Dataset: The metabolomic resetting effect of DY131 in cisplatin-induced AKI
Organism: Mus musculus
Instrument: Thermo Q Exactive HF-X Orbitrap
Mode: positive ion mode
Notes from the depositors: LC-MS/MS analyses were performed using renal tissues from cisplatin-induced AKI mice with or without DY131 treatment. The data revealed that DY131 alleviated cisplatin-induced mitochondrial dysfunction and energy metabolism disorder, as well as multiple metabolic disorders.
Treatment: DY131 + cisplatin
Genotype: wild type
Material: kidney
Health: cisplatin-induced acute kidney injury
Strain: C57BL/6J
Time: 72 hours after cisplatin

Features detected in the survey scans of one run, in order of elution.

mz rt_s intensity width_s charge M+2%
258.1 381 4.2e4 5 - -
83.1 382 3.3e5 11 - -
288.3 382 5.9e4 8 - -
274.2 382 4.5e4 6 - -
127.1 383 1.1e5 22 - -
126.1 383 9.0e4 32 - -
143.1 383 5.4e4 5 - -
332.1 383 5.1e4 8 - -
187.1 383 4.1e4 8 - -
216.1 383 3.7e4 6 - -
236.1 383 3.4e4 8 - -
199.1 384 2.4e5 6 1 -
170.1 384 2.1e5 3 - -
190.1 384 2.0e5 7 - -
197.1 384 2.0e5 7 - -
213.1 384 1.3e5 7 - -
267.1 384 5.6e4 3 - -
227.1 384 5.5e4 10 - -
402.1 384 3.3e4 6 - -
433.1 384 2.5e4 8 - -
289.1 384 2.2e4 7 - -
238.2 384 2.1e4 12 - -
256.1 385 3.5e5 6 1 -
76.0 385 3.4e5 5 - -
176.1 385 3.4e5 6 1 -
137.1 385 3.3e5 4 - -
307.0 385 2.5e5 4 - -
243.1 385 2.4e5 6 - -
291.1 385 2.2e5 5 - -
367.1 385 2.1e5 4 - -
112.1 385 1.8e5 27 - -
156.1 385 1.8e5 6 - -
159.0 385 1.5e5 4 - -
278.1 385 1.2e5 7 - -
268.1 385 6.8e4 6 - -
119.1 385 6.2e4 5 - -
430.2 385 4.6e4 12 - -
386.1 385 3.3e4 11 - -
330.2 385 2.8e4 11 - -
446.1 385 2.8e4 10 - -
185.1 385 2.2e4 8 - -
359.1 386 1.1e5 8 - -
168.1 386 8.9e4 8 - -
294.0 386 3.9e4 7 - -
304.1 386 2.4e4 11 - -
246.1 387 3.8e5 9 - -
98.1 387 5.6e4 24 - -
72.0 387 3.7e4 5 - -
239.1 387 2.7e4 12 - -
288.2 388 1.1e5 5 - -
276.1 388 8.7e4 3 - -
297.1 388 4.9e4 5 - -
279.1 389 1.8e5 5 - -
150.0 389 7.6e4 7 - -
281.1 389 3.9e4 5 - -
270.1 389 3.0e4 5 - -
384.1 389 2.6e4 7 - -
195.1 389 1.7e4 12 - -
158.1 390 8.8e4 5 - -
182.1 390 7.7e4 26 - -
273.1 390 3.2e4 11 - -
210.1 390 1.2e4 6 - -
260.1 390 3.9e5 6 - -
166.1 390 3.6e5 8 1 -
422.1 390 1.6e5 5 - -
284.1 390 1.4e5 5 - -
188.0 390 8.0e4 9 - -
362.2 390 7.2e4 5 - -
214.0 390 6.6e4 14 - -
138.1 390 4.8e4 7 - -
141.1 392 1.5e5 21 - -
206.1 392 1.2e5 13 - -
157.1 392 1.1e5 15 - -
226.2 392 9.7e4 20 - -
204.1 392 5.5e4 6 - -
252.2 392 3.1e4 23 - -
181.2 392 2.5e4 13 - -
314.2 392 3.1e5 7 - -
457.2 392 1.8e4 6 - -
302.2 393 3.0e5 4 - -
359.1 393 2.7e5 8 - -
95.1 393 7.2e4 27 - -
274.1 393 6.8e4 9 - -
310.1 393 6.5e4 8 - -
292.1 393 3.3e4 5 - -
208.2 394 2.2e5 7 - -
216.1 394 1.7e5 4 - -
280.1 394 1.4e5 6 - -
93.1 394 8.3e4 5 - -
332.1 394 5.4e4 7 - -
242.2 394 5.3e4 4 - -
85.0 395 2.4e5 5 - -
152.0 395 1.6e5 6 - -
331.1 395 1.4e5 6 - -
207.0 395 1.4e5 6 - -
315.1 395 1.3e5 6 - -
256.3 395 5.5e4 22 - -
194.2 395 5.4e4 26 - -
337.1 395 5.0e4 11 - -
80.0 395 4.9e4 18 - -
220.1 396 3.3e5 4 - -
236.1 396 2.6e5 4 1 -
151.0 396 2.5e5 6 - -
203.1 396 1.4e5 6 - -
214.1 396 1.2e5 11 - -
187.0 396 9.9e4 6 - -
145.1 396 9.5e4 6 - -
146.6 396 7.9e4 6 - -
353.1 396 7.2e4 5 - -
301.1 396 6.6e4 5 - -
527.1 396 6.6e4 4 - -
113.1 397 8.7e4 9 - -
178.1 397 5.7e4 11 - -
243.0 398 2.2e5 4 - -
221.0 398 1.2e5 4 - -
358.2 398 6.9e4 4 - -
288.2 398 5.0e4 11 - -
267.1 398 4.2e4 7 - -
262.1 399 1.8e5 7 - -
270.1 399 1.3e5 7 - -
118.1 400 3.3e5 65 - -
247.1 400 2.9e5 5 - -
141.1 400 1.6e5 8 - -
155.0 400 1.3e5 5 - -
213.1 400 1.2e5 14 - -
275.1 400 6.1e4 4 - -
177.0 401 1.2e5 5 - -
88.0 401 8.2e4 7 - -
157.1 401 7.9e4 5 - -
200.1 401 6.7e4 7 - -
139.1 401 6.0e4 24 - -
175.1 402 3.7e5 4 - -
302.2 402 3.2e5 5 - -
216.1 402 1.2e5 3 - -
225.2 402 8.6e4 16 - -
153.1 402 8.4e4 27 - -
140.1 402 6.2e4 24 - -
202.1 402 5.6e4 6 - -
124.1 403 1.6e5 11 - -
100.1 403 7.6e4 6 - -
115.1 403 6.1e4 6 - -
209.2 403 5.2e4 10 - -
190.1 404 4.1e5 4 - -
186.1 404 2.6e5 4 - -
96.0 405 1.0e5 44 - -
165.1 405 2.6e5 88 - -
483.2 407 4.1e5 4 - -
166.0 407 3.3e5 6 - -
86.1 407 2.8e5 6 - -
99.0 407 2.7e5 5 - -
140.0 407 2.1e5 7 - -
290.2 409 3.2e5 4 - -
204.1 409 1.8e5 4 - -
212.0 411 3.1e5 4 - -
385.1 411 2.8e5 11 - -
406.1 411 7.0e4 5 - -
485.2 411 5.9e4 5 - -
209.2 411 5.9e4 18 - -
365.1 412 2.6e5 4 - -
307.0 412 2.4e5 5 - -
88.0 412 1.7e5 4 - -
325.1 412 1.6e5 5 - -
91.1 412 1.5e5 10 - -
272.1 412 1.2e5 3 - -
231.1 412 8.7e4 7 - -
359.1 412 4.5e4 6 - -
270.1 413 2.5e5 4 - -
286.1 413 1.2e5 6 - -
277.0 413 1.2e5 8 - -
175.1 413 9.9e4 5 - -
100.1 413 8.7e4 25 - -
235.1 413 7.2e4 6 - -
138.1 413 3.1e4 6 - -
275.1 414 3.9e5 5 - -
113.1 414 1.1e5 11 - -
269.0 414 1.1e5 5 - -
143.1 414 4.4e4 5 - -
361.2 415 3.1e5 4 - -
254.0 415 2.4e5 6 - -
164.1 415 2.0e5 5 - -
109.1 415 1.8e5 42 - -
470.1 415 1.6e5 4 - -
320.2 415 1.5e5 4 - -
173.0 415 1.5e5 6 - -
453.1 415 1.1e5 4 - -
139.1 415 6.2e4 6 - -
492.1 415 6.0e4 4 - -
574.1 415 2.5e5 4 - -
234.1 415 1.9e5 3 - -
201.0 415 1.4e5 4 - -
108.1 415 6.5e4 6 - -
246.1 415 6.2e4 11 - -
196.1 415 3.9e4 6 - -
326.1 416 3.1e5 5 - -
208.2 416 2.7e5 25 - -
348.1 416 2.6e5 5 - -
364.1 416 1.0e5 7 - -
80.0 418 5.6e4 10 - -
147.6 419 3.1e5 4 - -
192.0 419 2.4e5 7 - -
189.1 419 1.8e5 5 - -
203.1 419 1.2e5 4 - -
89.1 419 1.2e5 6 - -
236.1 419 5.9e4 11 - -
808.1 420 2.5e5 4 - -
348.2 420 1.7e5 5 - -
288.2 420 1.1e5 12 - -
239.1 420 8.5e4 7 - -
317.1 420 7.4e4 8 - -
310.2 420 5.9e4 12 - -
340.2 420 5.0e4 7 - -
378.2 421 3.8e5 3 - -
365.1 421 2.1e5 5 - -
381.1 421 1.4e5 6 - -
139.1 421 7.4e4 14 - -
355.0 421 6.1e4 6 - -
225.2 422 2.1e5 32 - -
388.2 422 1.6e5 4 - -
405.2 422 1.1e5 3 - -
286.1 422 8.8e4 10 - -
161.1 422 7.9e4 7 - -
194.1 422 6.9e4 5 - -
153.1 423 9.5e4 58 - -
105.1 423 6.0e4 24 - -
296.1 423 5.2e4 6 - -
343.2 424 1.3e5 6 - -
473.2 424 1.1e5 4 - -
397.1 424 4.8e4 6 - -
183.1 424 1.9e4 6 - -
233.1 425 3.8e5 6 - -
202.1 425 1.6e5 5 - -
210.1 425 2.1e4 7 - -
141.1 425 1.7e5 144 - -
615.3 425 1.6e5 4 - -
146.1 425 4.6e4 8 - -
324.1 425 4.6e4 4 - -
74.1 425 3.5e4 14 - -
117.1 425 3.5e4 34 - -
302.1 426 2.1e5 5 - -
269.1 426 1.6e5 5 - -
288.2 426 1.0e5 5 - -
383.1 426 2.4e4 6 - -
88.0 427 1.9e5 6 - -
303.1 427 1.7e5 6 - -
286.1 427 1.4e5 7 - -
285.1 427 8.0e4 5 - -
361.2 427 7.4e4 3 1 -
402.2 427 5.2e4 6 - -
274.1 427 4.4e4 4 - -
441.2 427 4.2e4 4 - -
107.1 427 3.1e4 5 - -
323.1 427 2.6e4 4 - -
260.2 428 3.0e5 5 - -
95.1 428 1.3e5 38 - -
190.1 428 1.1e5 5 - -
345.1 428 3.3e4 4 - -
263.1 429 2.5e5 5 - -
361.2 429 2.5e5 3 1 -
264.1 429 2.5e5 4 - -
256.1 429 2.2e5 6 - -
184.1 429 1.9e5 5 - -
292.1 429 1.2e5 5 - -
347.2 429 7.2e4 4 - -
275.1 429 6.6e4 8 - -
288.2 430 1.2e5 5 - -
457.1 430 9.3e4 5 - -
129.1 430 7.5e4 62 - -
359.1 430 4.8e4 14 - -
245.1 430 4.2e4 7 - -
354.2 430 4.2e4 6 - -
236.1 430 3.9e4 8 - -
419.3 430 3.0e4 32 - -
76.6 430 1.4e4 6 - -
116.1 431 3.7e5 7 - -
208.2 431 2.9e5 36 1 -
98.1 431 2.2e5 5 - -
205.1 431 2.0e5 4 - -
172.1 431 1.9e5 5 - -
304.1 431 1.6e5 6 - -
284.2 431 1.1e5 18 - -
364.2 431 8.1e4 6 - -
185.1 431 6.6e4 6 - -
93.0 431 5.0e4 23 - -
158.1 431 5.0e4 21 - -
340.2 431 2.8e4 13 - -
228.2 431 2.6e4 9 - -
74.8 431 1.3e4 6 - -
143.1 432 1.8e5 10 - -
310.2 432 7.2e4 11 - -
139.1 432 6.2e4 7 - -
189.1 432 5.1e4 6 - -
618.1 432 5.0e4 6 - -
181.2 432 3.5e4 40 - -
207.2 432 2.4e4 17 - -
492.0 433 9.5e4 4 - -
266.1 433 7.7e4 6 - -
212.2 433 4.9e4 30 - -
341.2 433 3.8e4 6 - -
536.2 433 2.4e4 17 - -
256.3 434 7.3e4 19 - -
246.1 434 4.9e4 6 - -
167.1 434 3.2e4 19 - -
338.1 435 4.1e4 5 - -
213.1 436 3.8e5 7 1 -
200.0 436 3.6e5 5 - -
140.1 436 8.8e4 18 - -
191.1 436 5.8e4 5 - -
270.1 436 4.0e4 7 - -
274.1 436 2.0e4 13 - -
285.1 437 1.7e5 5 - -
428.0 437 1.0e5 5 - -
777.9 437 4.5e4 4 - -
316.1 437 3.8e4 4 - -
234.1 437 3.2e4 10 - -
183.1 437 2.2e4 29 - -
83.1 438 2.7e5 23 - -
286.1 438 2.4e5 10 - -
344.1 438 2.3e5 7 - -
298.1 438 1.2e5 6 - -
388.2 438 1.1e5 4 - -
310.2 438 8.8e4 5 - -
839.1 438 6.7e4 7 1 -
235.1 438 6.3e4 6 - -
544.1 438 4.5e4 4 - -
218.1 438 3.9e4 8 - -
289.1 438 3.9e4 15 - -
236.1 438 3.8e4 12 - -
411.2 438 3.0e4 5 - -
164.1 438 1.4e5 17 - -
402.2 438 6.3e4 3 - -
317.2 438 3.1e4 5 - -
300.2 438 3.1e4 10 - -
115.1 438 3.1e4 37 - -
291.1 438 2.6e4 8 - -
201.1 438 1.6e4 9 - -
451.1 438 1.3e4 6 - -
276.1 439 1.4e5 4 - -
319.1 439 1.3e5 4 - -
332.1 439 5.1e4 5 - -
179.1 439 2.0e4 34 - -
257.1 439 1.7e4 6 - -
309.1 440 1.4e5 7 - -
331.1 440 6.6e4 5 - -
204.1 440 6.0e4 12 - -
186.1 440 4.3e4 8 - -
233.1 440 4.1e4 12 - -
387.2 440 3.2e4 4 - -
486.0 440 1.7e4 7 - -
227.1 441 3.3e5 7 - -
215.0 441 4.3e4 8 - -
391.1 441 2.2e4 9 - -
373.1 442 5.8e4 6 - -
139.1 442 5.7e4 10 - -
221.1 442 4.9e4 5 - -
142.0 443 4.0e5 5 - -
159.1 443 8.7e4 6 - -
146.1 443 4.8e4 18 - -
395.1 443 4.1e4 4 - -
412.1 443 4.0e4 4 - -
180.1 443 3.1e4 20 - -
305.1 443 2.8e4 13 - -
76.0 443 1.6e4 12 - -
276.1 444 3.5e5 5 1 -
582.1 444 1.8e5 4 - -
575.1 444 9.7e4 5 - -
108.1 444 8.2e4 76 - -
256.3 444 5.8e4 7 - -
303.1 444 5.2e4 5 - -
268.1 444 5.1e4 7 - -
209.2 444 4.4e4 23 - -
295.1 444 4.3e4 5 - -
291.2 444 4.2e4 5 - -
287.1 444 3.5e4 18 - -
323.2 444 2.3e4 9 - -
151.1 444 2.3e4 21 - -
275.1 445 3.4e5 5 - -
361.2 445 1.3e5 4 - -
365.2 445 1.2e5 7 1 -
191.1 445 8.2e4 10 - -
530.1 445 7.8e4 11 - -
381.1 445 4.2e4 4 - -
238.1 445 3.3e4 13 - -
340.2 445 1.7e4 8 - -
411.7 445 1.5e4 8 - -
500.1 446 1.6e5 7 - -
810.1 446 1.0e5 4 - -
198.1 446 3.7e4 16 - -
157.1 447 2.5e5 12 - -
584.1 447 6.2e4 6 - -
327.1 447 5.9e4 4 - -
285.1 448 2.2e5 6 - -
389.2 448 2.2e5 5 - -
289.2 448 9.1e4 5 - -
271.1 448 4.7e4 16 - -
244.1 448 2.8e4 14 - -
267.1 448 2.2e4 6 - -
310.2 449 4.0e5 7 1 -
360.1 449 1.4e5 4 - -
256.3 449 5.7e4 4 - -
105.1 449 3.9e4 34 - -
